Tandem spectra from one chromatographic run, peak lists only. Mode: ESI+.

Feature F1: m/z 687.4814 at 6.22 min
|m/z (Th)|Abund|
|---:|---:|
|687.481|100|
|685.466|39|
|391.238|5|
|335.212|5|
|684.451|3|
|573.370|1|
|336.213|1|
|392.240|1|
|317.193|1|
|547.353|1|
|95.057|1|
|184.054|1|

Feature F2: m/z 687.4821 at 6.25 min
|m/z (Th)|Abund|
|---:|---:|
|685.466|100|
|687.483|62|
|335.209|7|
|391.239|6|
|317.198|6|
|373.225|3|
|333.196|3|
|548.363|2|
|684.445|2|
|575.498|2|
|184.054|2|
|336.210|2|

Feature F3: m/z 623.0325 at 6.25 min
|m/z (Th)|Abund|
|---:|---:|
|623.031|100|
|540.004|91|
|477.984|30|
|558.014|23|
|475.988|19|
|393.963|18|
|413.971|12|
|455.981|12|
|415.967|11|
|351.950|9|
|541.006|9|
|331.942|7|
|457.976|5|
|289.930|4|
|269.923|4|
|559.018|4|
|395.958|4|
|125.968|4|
|329.949|4|

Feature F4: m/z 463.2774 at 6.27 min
|m/z (Th)|Abund|
|---:|---:|
|463.277|100|
|355.215|34|
|356.219|8|
|131.023|1|
|357.221|1|
|373.228|1|

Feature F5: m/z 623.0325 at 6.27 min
|m/z (Th)|Abund|
|---:|---:|
|623.032|100|
|540.004|81|
|477.985|34|
|558.014|31|
|455.983|17|
|475.988|16|
|393.964|16|
|541.005|10|
|331.943|10|
|413.969|10|
|415.962|9|
|351.953|6|
|393.270|6|
|457.980|6|
|289.930|5|
|290.915|5|
|621.485|4|
|353.945|4|

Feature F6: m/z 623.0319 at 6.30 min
|m/z (Th)|Abund|
|---:|---:|
|623.031|100|
|540.004|79|
|477.984|33|
|558.016|26|
|475.991|17|
|393.961|16|
|455.984|15|
|415.967|14|
|413.970|10|
|351.950|8|
|331.946|7|
|541.005|6|
|289.931|5|
|393.267|5|
|621.488|4|

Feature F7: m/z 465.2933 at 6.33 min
|m/z (Th)|Abund|
|---:|---:|
|465.293|100|
|357.231|15|
|358.234|4|
|131.023|1|
|463.288|1|
|359.241|1|

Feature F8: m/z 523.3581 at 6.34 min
|m/z (Th)|Abund|
|---:|---:|
|523.358|100|
|465.297|7|
|521.336|6|
|184.053|4|
|211.079|4|
|121.075|2|
|86.066|1|
|337.264|1|
|476.356|1|
|165.141|1|
|145.020|1|
|466.290|1|
|407.204|1|
|481.287|1|
|260.090|1|

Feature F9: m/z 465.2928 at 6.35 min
|m/z (Th)|Abund|
|---:|---:|
|465.293|100|
|357.231|21|
|358.235|5|
|131.022|2|
|375.247|1|
|359.237|1|
|463.288|1|

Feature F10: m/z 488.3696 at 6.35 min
|m/z (Th)|Abund|
|---:|---:|
|317.237|100|
|318.240|20|
|133.077|10|
|125.107|8|
|193.103|5|
|69.038|5|
|319.239|3|
|191.086|3|

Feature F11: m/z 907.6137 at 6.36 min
|m/z (Th)|Abund|
|---:|---:|
|465.294|100|
|466.297|27|
|184.053|21|
|186.092|19|
|286.978|10|
|507.398|7|
|589.481|6|
|467.300|5|
|907.625|5|
|467.362|4|
|755.040|4|
|575.512|4|
|137.029|4|
|442.422|4|
|277.201|4|
|367.243|4|
|609.506|4|
|191.086|4|

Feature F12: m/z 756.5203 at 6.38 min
|m/z (Th)|Abund|
|---:|---:|
|184.053|100|
|597.488|90|
|598.491|41|
|599.495|11|
|317.237|10|
|261.207|6|
|337.262|6|
|135.093|5|
|571.469|5|
|263.221|4|
|149.110|3|
|185.057|3|
|163.125|3|
|572.473|3|
|175.130|3|
|575.502|3|
|147.095|2|
|262.210|2|
|335.247|2|
|318.242|2|
|93.041|2|

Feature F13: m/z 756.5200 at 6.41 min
|m/z (Th)|Abund|
|---:|---:|
|184.054|100|
|597.486|43|
|598.489|20|
|571.470|6|
|599.495|5|
|317.239|4|
|575.504|3|
|263.221|3|
|261.210|3|
|337.263|3|
|572.482|2|

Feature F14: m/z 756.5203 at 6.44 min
|m/z (Th)|Abund|
|---:|---:|
|184.054|100|
|597.488|30|
|613.483|15|
|598.494|14|
|614.482|7|
|277.205|6|
|599.495|5|
|575.505|4|
|571.472|4|
|317.238|3|
|185.059|3|
|95.057|3|
|337.263|3|
|135.092|3|
|179.123|3|

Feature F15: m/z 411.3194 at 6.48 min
|m/z (Th)|Abund|
|---:|---:|
|411.319|100|
|191.087|71|
|173.075|56|
|135.056|19|
|69.038|19|
|147.093|17|
|145.077|16|
|135.092|16|
|269.178|16|
|107.059|16|
|123.090|15|
|131.061|15|
|161.076|14|
|251.162|14|
|93.041|14|
|353.275|13|
|109.075|13|
|192.092|13|
|147.058|13|
|205.107|12|
|133.079|12|
|121.039|12|
|149.109|12|
|287.184|11|
|163.124|11|
|189.107|10|
|111.054|10|
|119.058|10|
|175.094|9|
|149.073|9|
|174.079|9|
|171.059|9|
|285.175|9|
|157.080|9|
|245.138|9|
|159.093|8|

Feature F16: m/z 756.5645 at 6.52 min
|m/z (Th)|Abund|
|---:|---:|
|184.054|100|
|276.218|12|
|613.483|12|
|576.498|9|
|277.204|6|
|259.191|6|
|294.231|6|
|264.217|5|
|614.488|5|
|185.058|4|
|577.503|4|
|599.504|4|
|575.496|4|
|558.484|4|
|597.481|3|
|364.310|2|
|655.483|2|
|149.110|2|

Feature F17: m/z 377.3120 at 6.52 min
|m/z (Th)|Abund|
|---:|---:|
|157.079|100|
|377.311|79|
|159.094|56|
|375.298|15|
|149.110|14|
|158.083|12|
|249.150|11|
|171.095|10|
|250.157|9|
|197.113|8|
|107.058|7|
|142.054|7|
|237.147|7|
|93.042|6|
|155.063|6|
|253.180|5|
|235.131|5|
|121.076|5|
|251.168|5|
|183.096|4|
|129.044|4|
|95.055|4|
|160.100|4|
|223.133|3|
|195.098|3|
|185.115|3|
|135.093|3|
|209.116|3|
|252.175|3|
|211.128|3|
|83.054|3|
|123.092|3|
|161.106|3|
|150.114|3|
|173.112|3|
|184.106|2|

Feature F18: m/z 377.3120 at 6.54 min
|m/z (Th)|Abund|
|---:|---:|
|157.079|100|
|377.313|64|
|375.295|60|
|159.094|60|
|249.149|33|
|250.152|25|
|149.111|19|
|171.096|18|
|251.160|16|
|197.111|15|
|235.130|13|
|121.077|11|
|223.129|11|
|97.072|10|
|158.083|9|
|225.144|8|
|183.097|8|
|253.177|8|
|155.064|8|
|198.119|7|
|142.055|6|
|209.113|6|
|236.138|6|
|69.036|5|
|208.107|5|
|83.057|5|
|160.100|5|
|239.161|5|
|95.055|5|
|227.149|5|
|291.185|4|

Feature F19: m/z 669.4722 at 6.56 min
|m/z (Th)|Abund|
|---:|---:|
|669.472|100|
|666.502|57|
|667.505|19|
|622.028|16|
|575.502|14|
|667.455|8|
|184.057|6|
|665.500|6|
|373.224|5|
|317.200|5|
|95.057|3|
|313.271|3|
|159.091|3|
|262.242|3|
|623.035|3|
|154.990|3|
|113.072|3|
|263.228|3|
|667.323|3|
|635.451|2|
|558.008|2|
|337.272|2|
|241.132|2|

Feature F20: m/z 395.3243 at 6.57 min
|m/z (Th)|Abund|
|---:|---:|
|375.295|100|
|251.163|61|
|249.148|56|
|69.037|54|
|211.131|51|
|157.079|44|
|183.095|43|
|197.113|40|
|253.182|33|
|223.131|32|
|199.129|30|
|250.156|29|
|235.131|28|
|143.062|27|
|225.146|26|
|159.093|24|
|195.099|23|
|376.299|23|
|213.148|22|
|171.097|22|
|169.080|22|
|83.054|20|
|173.112|19|
|271.187|17|
|109.072|17|
|161.112|17|
|131.062|17|
|377.321|16|
|187.129|15|
|226.152|15|
|185.110|15|
|237.150|15|
|265.182|14|
|209.113|14|
|121.076|13|
|212.138|12|

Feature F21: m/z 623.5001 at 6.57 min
|m/z (Th)|Abund|
|---:|---:|
|540.003|100|
|477.984|35|
|558.017|31|
|475.989|23|
|393.964|20|
|455.983|19|
|413.971|14|
|415.968|12|
|331.944|11|
|395.285|10|
|393.267|10|
|541.007|9|
|351.950|9|
|623.502|8|
|605.490|7|
|289.929|7|
|165.045|6|
|291.927|6|
|457.979|5|
|353.947|5|

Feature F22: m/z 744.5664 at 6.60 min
|m/z (Th)|Abund|
|---:|---:|
|264.219|100|
|741.441|46|
|252.219|43|
|564.495|41|
|282.229|33|
|546.487|28|
|547.491|24|
|565.501|23|
|265.218|23|
|300.279|21|
|262.203|21|
|247.190|20|
|742.455|19|
|246.206|18|
|94.036|17|
|461.199|17|
|392.346|15|
|82.034|14|
|534.480|14|
|236.223|13|
|410.356|13|
|282.266|12|
|93.041|12|
|562.479|12|
|364.312|11|
|243.194|11|
|229.179|11|
|280.215|10|
|145.079|9|
|235.189|9|
|726.553|9|
|250.199|9|
|248.190|8|
|283.230|8|
|179.160|8|
|184.053|8|

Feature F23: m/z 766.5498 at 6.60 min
|m/z (Th)|Abund|
|---:|---:|
|766.546|100|
|764.530|27|
|184.056|13|
|506.455|11|
|262.239|8|
|488.444|6|
|185.058|5|
|708.503|4|
|763.535|4|
|186.056|4|
|507.461|4|
|437.199|3|
|764.454|3|
|493.385|3|
|489.453|2|
|599.503|2|
|667.467|2|
|709.508|2|
|508.462|2|
|353.242|2|
|749.469|2|
|233.215|2|
|469.374|2|
|109.076|2|
|715.435|2|
|332.232|2|
|729.487|1|

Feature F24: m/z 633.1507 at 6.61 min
|m/z (Th)|Abund|
|---:|---:|
|633.150|100|
|631.480|14|
|223.047|9|
|532.402|9|
|630.451|8|
|355.061|6|
|351.206|6|
|351.246|6|
|147.096|5|
|181.065|5|
|631.326|5|
|159.094|5|
|339.189|5|
|151.127|5|
|492.445|5|
|279.211|4|
|278.210|4|
|358.065|4|
|631.535|4|
|253.140|4|
|291.217|4|
|81.040|4|
|225.044|4|
|79.024|4|

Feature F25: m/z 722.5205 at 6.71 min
|m/z (Th)|Abund|
|---:|---:|
|722.519|100|
|621.484|4|
|599.503|3|
|622.485|2|
|719.465|2|
|600.511|1|
|720.471|1|
|120.941|1|
|496.322|1|
|601.509|1|

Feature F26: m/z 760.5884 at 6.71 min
|m/z (Th)|Abund|
|---:|---:|
|184.054|100|
|573.486|27|
|574.490|13|
|185.057|7|
|760.588|7|
|580.526|4|
|317.237|3|
|599.501|3|
|575.498|3|
|261.207|3|
|276.256|3|
|600.509|3|
|313.263|2|
|280.250|2|
|245.211|2|
|262.238|2|

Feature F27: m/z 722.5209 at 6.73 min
|m/z (Th)|Abund|
|---:|---:|
|722.520|100|
|621.486|38|
|599.502|25|
|622.489|21|
|719.466|18|
|600.502|14|
|120.941|9|
|720.465|7|
|623.493|7|
|601.514|4|
|263.223|3|
|624.502|3|
|439.215|3|
|293.201|3|
|457.229|3|
|337.264|2|
|289.204|2|
|95.057|2|
|121.077|2|
|290.205|2|
|292.212|2|
|151.125|2|
|123.090|1|
|629.473|1|
|603.519|1|
|149.109|1|
|245.215|1|
|346.783|1|
|135.095|1|
|602.512|1|
|319.253|1|
|627.525|1|
|463.211|1|
|542.447|1|
|589.444|1|
|460.355|1|

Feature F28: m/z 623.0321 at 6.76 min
|m/z (Th)|Abund|
|---:|---:|
|623.031|100|
|540.004|78|
|477.985|30|
|558.014|30|
|393.964|18|
|475.988|15|
|455.982|13|
|415.965|10|
|541.006|10|
|413.971|9|
|331.944|8|
|351.951|6|
|289.933|5|
|457.980|5|
|395.957|4|

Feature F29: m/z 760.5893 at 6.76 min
|m/z (Th)|Abund|
|---:|---:|
|184.054|100|
|573.486|22|
|278.235|22|
|578.513|13|
|574.490|10|
|560.503|9|
|266.235|8|
|296.246|8|
|760.589|7|
|579.516|7|
|261.207|6|
|300.278|5|
|599.502|5|
|279.232|4|
|561.504|4|
|185.056|4|
|575.495|4|
|392.347|4|
|740.567|3|
|548.501|3|
|376.311|3|
|600.505|3|
|250.238|3|
|93.042|2|
|249.206|2|
|410.356|2|
|562.514|2|
|94.037|2|
|243.195|2|
|317.238|2|
|542.492|2|

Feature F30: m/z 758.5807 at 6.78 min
|m/z (Th)|Abund|
|---:|---:|
|184.054|100|
|278.235|32|
|573.486|23|
|578.511|15|
|266.234|12|
|296.247|12|
|560.504|11|
|574.490|11|
|261.207|9|
|279.237|7|
|599.500|6|
|579.516|6|
|185.056|6|
|276.220|5|
|300.278|5|
|392.345|5|
|575.495|5|
|250.238|5|
|561.503|5|
|576.498|4|
|93.041|4|
|364.311|4|
|410.357|4|
|317.238|4|
|615.497|4|
|376.315|3|
|548.504|3|
|249.208|3|
|243.195|3|
|313.262|3|
|600.507|3|
|297.250|3|
|740.567|3|
|82.035|3|
|264.219|3|
|562.520|3|

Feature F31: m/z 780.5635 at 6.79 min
|m/z (Th)|Abund|
|---:|---:|
|780.563|100|
|778.547|20|
|184.054|10|
|599.503|5|
|146.958|4|
|600.507|4|
|577.523|2|
|723.509|2|
|637.479|2|
|574.489|2|
|724.508|1|
|573.490|1|
|313.264|1|
|207.980|1|
|777.568|1|
|86.067|1|
|575.496|1|
|601.500|1|
|339.275|1|
|353.212|1|
|618.506|1|
|778.647|1|
|335.205|1|
|163.986|1|
|318.230|1|
|303.217|1|
|437.185|1|

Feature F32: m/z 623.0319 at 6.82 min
|m/z (Th)|Abund|
|---:|---:|
|623.032|100|
|540.004|83|
|395.284|38|
|477.984|32|
|558.017|29|
|475.989|19|
|607.502|18|
|393.964|14|
|455.979|13|
|589.492|12|
|415.966|10|
|541.004|9|
|413.971|9|
|165.044|9|
|139.026|8|
|331.943|7|
|351.951|6|
|347.260|6|
|571.478|6|
|381.264|6|
|359.261|6|
|377.273|5|
|153.044|5|
|289.931|5|
|395.961|4|
|457.977|4|

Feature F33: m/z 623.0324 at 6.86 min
|m/z (Th)|Abund|
|---:|---:|
|623.031|100|
|540.004|89|
|477.985|36|
|558.015|28|
|393.964|20|
|455.983|18|
|475.988|18|
|413.970|15|
|415.965|15|
|541.006|11|
|351.950|10|
|395.281|10|
|331.944|9|
|289.930|7|
|478.990|6|
|165.043|6|
|269.924|6|
|333.938|5|
|589.495|5|
|457.979|5|
|329.951|5|
|607.504|5|
|291.927|5|
|125.968|5|
|353.946|5|
|373.954|4|

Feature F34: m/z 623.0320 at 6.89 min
|m/z (Th)|Abund|
|---:|---:|
|623.031|100|
|540.003|78|
|477.984|37|
|558.015|26|
|475.990|20|
|455.983|17|
|393.962|16|
|415.969|10|
|331.943|10|
|413.972|10|
|541.007|9|
|289.931|7|
|351.949|6|
|457.982|6|
|373.956|5|
|478.980|5|
|329.948|4|
|353.947|4|
|395.961|4|
|269.924|4|

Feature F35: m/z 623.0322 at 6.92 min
|m/z (Th)|Abund|
|---:|---:|
|623.031|100|
|540.004|86|
|477.985|35|
|558.015|27|
|393.963|21|
|455.983|18|
|475.990|17|
|415.966|11|
|541.007|10|
|351.951|10|
|331.945|9|
|413.973|9|
|457.977|5|
|395.963|5|
|289.930|4|
|478.982|4|
|290.917|4|
|354.929|4|
|291.928|4|

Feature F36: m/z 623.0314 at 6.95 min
|m/z (Th)|Abund|
|---:|---:|
|623.032|100|
|540.004|72|
|477.986|25|
|558.016|23|
|393.963|15|
|475.991|15|
|455.985|11|
|541.007|9|
|413.969|8|
|415.967|8|
|351.953|7|
|331.944|6|
|290.915|4|
|457.975|4|
|289.932|3|

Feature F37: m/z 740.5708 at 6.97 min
|m/z (Th)|Abund|
|---:|---:|
|260.224|100|
|542.491|32|
|560.502|19|
|261.225|19|
|300.278|17|
|543.493|15|
|396.341|12|
|243.197|12|
|722.562|10|
|278.233|9|
|262.236|9|
|544.506|9|
|248.222|8|
|561.508|7|
|723.560|7|
|96.052|4|
|461.203|4|
|301.283|4|
|545.509|4|
|378.326|4|
|244.199|3|
|366.327|3|
|231.197|3|
|147.097|3|
|738.627|3|
|738.503|3|
|109.074|3|
|121.077|3|
|599.501|3|
|621.470|2|
|245.212|2|
|279.239|2|
|108.053|2|
|601.514|2|
|597.480|2|
|737.538|2|

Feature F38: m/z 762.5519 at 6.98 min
|m/z (Th)|Abund|
|---:|---:|
|762.553|100|
|184.054|48|
|760.585|4|
|185.058|2|
|575.502|1|
|574.484|1|
|124.975|1|

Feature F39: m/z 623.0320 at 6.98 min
|m/z (Th)|Abund|
|---:|---:|
|623.032|100|
|540.002|85|
|477.984|29|
|558.015|27|
|393.963|16|
|475.993|14|
|413.970|11|
|415.967|11|
|455.982|10|
|331.941|8|
|541.010|7|
|353.950|7|
|289.930|5|
|478.985|4|
|351.953|4|
|457.979|4|
|559.018|4|

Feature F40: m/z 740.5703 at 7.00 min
|m/z (Th)|Abund|
|---:|---:|
|260.223|100|
|542.490|24|
|261.227|20|
|560.502|17|
|300.278|16|
|396.339|13|
|543.494|11|
|243.196|10|
|278.235|10|
|722.559|9|
|544.504|7|
|561.506|7|
|723.561|4|
|366.327|4|
|378.328|4|
|301.281|4|
|397.345|3|
|338.295|3|
|135.092|3|
|545.511|3|
|244.199|3|
|530.491|3|
|95.057|2|
|248.223|2|
|147.094|2|
|279.238|2|
|231.194|2|
|109.074|2|
|282.266|2|
|133.077|2|

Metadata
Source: Ramaria araiospora var. araiospora
MS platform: impact HD
Setting: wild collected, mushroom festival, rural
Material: mushroom fruiting body tissue
Extract: methanol
Data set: Mount Pisgah Mushrooms 2019 Samples
